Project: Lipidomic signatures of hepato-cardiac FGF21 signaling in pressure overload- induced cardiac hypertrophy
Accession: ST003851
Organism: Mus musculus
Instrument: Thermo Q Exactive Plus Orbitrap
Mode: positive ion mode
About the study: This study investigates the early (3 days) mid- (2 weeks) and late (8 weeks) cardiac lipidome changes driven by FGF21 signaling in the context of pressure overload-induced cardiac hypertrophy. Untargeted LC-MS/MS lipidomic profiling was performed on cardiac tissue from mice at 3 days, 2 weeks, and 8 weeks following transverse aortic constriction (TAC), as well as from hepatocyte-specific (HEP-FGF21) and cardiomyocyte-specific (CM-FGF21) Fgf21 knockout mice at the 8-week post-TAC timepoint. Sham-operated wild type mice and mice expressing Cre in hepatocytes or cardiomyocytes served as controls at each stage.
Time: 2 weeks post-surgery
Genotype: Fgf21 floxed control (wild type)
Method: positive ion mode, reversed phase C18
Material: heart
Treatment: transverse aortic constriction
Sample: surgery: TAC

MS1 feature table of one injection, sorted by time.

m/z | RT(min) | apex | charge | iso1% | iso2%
374.2169 | 14.45 | 7.5e4 | - | - | -
388.2327 | 14.45 | 7.4e4 | - | - | -
464.2855 | 14.45 | 7.2e4 | - | - | -
298.3464 | 14.45 | 7.2e4 | - | - | -
204.1382 | 14.45 | 7.0e4 | - | - | -
462.3423 | 14.45 | 6.8e4 | - | - | -
418.3159 | 14.45 | 6.8e4 | - | - | -
884.7105 | 14.49 | 1.6e5 | 1 | 76 | -
344.2425 | 14.49 | 1.4e5 | - | - | -
372.2739 | 14.49 | 1.1e5 | - | - | -
244.1904 | 14.49 | 7.4e4 | - | - | -
167.1066 | 14.49 | 6.8e4 | - | - | -
695.5042 | 14.51 | 3.0e5 | - | - | -
380.2638 | 14.51 | 6.8e4 | - | - | -
647.5592 | 14.52 | 2.9e5 | - | - | -
642.6041 | 14.52 | 2.0e5 | - | - | -
694.6355 | 14.52 | 1.6e5 | - | - | -
880.6799 | 14.52 | 1.5e5 | - | - | -
846.2935 | 14.52 | 1.4e5 | - | - | -
176.1280 | 14.52 | 1.3e5 | - | - | -
668.6194 | 14.52 | 9.1e4 | - | - | -
238.2123 | 14.52 | 8.3e4 | - | - | -
211.1934 | 14.54 | 4.3e5 | 1 | 13 | 35
225.2090 | 14.55 | 4.8e5 | 1 | 13 | -
812.6966 | 14.55 | 1.1e5 | - | - | -
888.7664 | 14.57 | 7.0e4 | - | - | -
798.6402 | 14.58 | 6.8e5 | 1 | 54 | 16
843.7318 | 14.58 | 5.8e5 | 1 | 51 | 13
847.6983 | 14.58 | 5.6e5 | - | - | -
180.1381 | 14.58 | 1.6e5 | - | - | -
348.2375 | 14.58 | 1.3e5 | - | - | -
227.1751 | 14.58 | 8.3e4 | - | - | -
803.5957 | 14.58 | 8.2e4 | - | - | -
781.6141 | 14.58 | 7.4e4 | - | - | -
865.7140 | 14.58 | 6.8e4 | - | - | -
638.6453 | 14.60 | 5.6e5 | - | - | -
239.2246 | 14.60 | 2.0e5 | - | - | -
868.6777 | 14.60 | 1.0e5 | - | - | -
252.2279 | 14.60 | 8.5e4 | - | - | -
608.6345 | 14.61 | 5.0e5 | - | - | -
